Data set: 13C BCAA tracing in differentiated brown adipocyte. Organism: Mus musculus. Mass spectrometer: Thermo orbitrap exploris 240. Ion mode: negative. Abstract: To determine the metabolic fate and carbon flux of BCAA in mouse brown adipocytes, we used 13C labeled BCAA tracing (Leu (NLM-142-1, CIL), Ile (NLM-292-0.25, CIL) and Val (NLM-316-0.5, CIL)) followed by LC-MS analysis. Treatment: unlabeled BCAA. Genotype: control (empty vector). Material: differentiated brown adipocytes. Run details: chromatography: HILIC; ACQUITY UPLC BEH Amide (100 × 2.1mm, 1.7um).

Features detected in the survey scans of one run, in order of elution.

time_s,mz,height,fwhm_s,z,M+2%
205,330.4816,2.4e5,16,-,-
205,248.9794,2.3e5,18,-,-
205,328.4845,2.3e5,24,-,-
205,217.0298,2.0e5,11,-,-
205,301.9829,2.0e5,19,-,-
205,303.9799,1.7e5,18,-,-
205,837.3411,1.7e5,23,-,-
205,250.9765,1.4e5,18,-,-
205,246.9823,1.3e5,17,-,-
205,269.0508,1.3e5,7,-,-
205,127.9435,1.2e5,24,-,-
205,347.0813,1.2e5,3,-,-
205,693.3362,1.2e5,22,-,-
205,91.9667,1.1e5,20,-,-
205,500.9877,1.0e5,22,-,-
205,697.3303,9.4e4,24,-,-
205,692.6705,8.4e4,21,-,-
206,89.9697,6.2e5,23,-,-
206,197.9733,6.0e5,20,-,-
206,144.9700,5.4e5,24,-,-
206,225.0981,4.6e5,16,1,-
206,695.3333,2.0e5,24,-,-
206,498.3251,1.9e5,23,-,-
206,497.6592,1.9e5,22,-,-
206,356.9825,1.8e5,18,-,-
206,836.6755,1.8e5,24,-,-
206,355.9839,1.8e5,12,-,-
206,694.6674,1.7e5,25,-,-
206,354.9855,1.7e5,19,-,-
206,695.9989,1.7e5,24,-,-
206,199.9703,1.3e5,20,-,-
206,198.0176,1.3e5,23,-,-
206,785.0035,1.2e5,21,1,39
206,783.0065,1.1e5,26,-,-
206,427.6540,8.9e4,10,-,-
206,428.3194,8.4e4,7,-,-
206,782.3410,8.2e4,11,-,-
206,426.9879,8.1e4,17,-,-
206,165.0768,7.9e5,9,-,-
206,190.0371,7.9e5,17,1,-
206,281.0547,4.9e5,7,1,32
206,123.9493,3.4e5,24,-,-
206,106.9228,2.2e5,24,-,-
206,498.9906,2.1e5,24,-,-
206,462.9893,1.7e5,25,1,-
206,499.6563,1.6e5,24,-,-
206,500.3220,1.6e5,17,-,-
206,696.6647,1.3e5,25,-,-
206,327.4860,1.3e5,18,-,-
206,251.0402,1.2e5,7,-,-
206,409.9858,1.1e5,20,-,-
206,515.9928,9.7e4,21,1,-
206,801.3398,8.9e4,19,-,-
206,407.9888,8.7e4,18,-,-
206,835.3447,8.6e4,25,-,-
206,299.9858,8.6e4,21,-,-
206,802.0050,7.9e4,8,-,-
207,333.0917,2.8e5,4,-,-
207,108.9198,2.2e5,25,-,-
207,331.4801,1.1e5,23,-,-
208,784.3377,1.3e5,9,-,-
210,157.0273,8.2e5,7,1,33
210,181.0718,2.1e5,7,-,-
210,245.1032,1.1e5,3,-,-
210,121.0507,8.5e4,9,-,-
210,225.0244,3.7e5,7,-,-
210,224.0280,8.7e4,7,-,-
212,496.9938,1.0e5,17,-,-
214,288.0858,6.8e5,10,-,-
214,303.0855,7.9e4,9,-,-
215,199.0380,5.9e5,14,1,-
215,229.1346,3.0e5,3,-,-
215,838.0069,2.9e5,23,1,-
215,290.0829,2.1e5,11,-,-
215,837.5077,1.2e5,21,1,-
215,370.1075,9.8e4,4,-,-
215,347.0813,8.3e4,3,-,-
215,233.0931,7.8e4,4,-,-
215,836.0099,2.6e5,23,1,-
215,330.9191,1.8e5,17,-,-
215,838.6725,1.7e5,22,-,-
215,177.9985,1.0e5,13,-,-
216,204.0699,2.4e5,3,-,-
218,252.9417,2.0e5,14,-,-
218,170.9855,1.4e5,3,-,-
219,158.9101,1.7e5,15,-,-
220,115.0401,4.0e5,16,-,-
220,174.9642,1.5e5,18,-,-
220,206.0822,8.6e4,4,-,-
221,198.9545,2.6e5,12,-,-
221,126.0309,8.4e4,16,-,-
222,188.9516,6.1e5,16,-,-
222,132.8679,5.9e5,14,-,-
222,128.0354,5.4e5,8,-,-
222,190.9487,4.0e5,16,-,-
222,165.0193,2.4e5,8,-,-
222,136.8633,2.0e5,13,-,-
222,134.8662,1.6e5,15,-,-
222,193.0697,1.4e5,4,-,-
222,194.9886,9.4e4,12,-,-
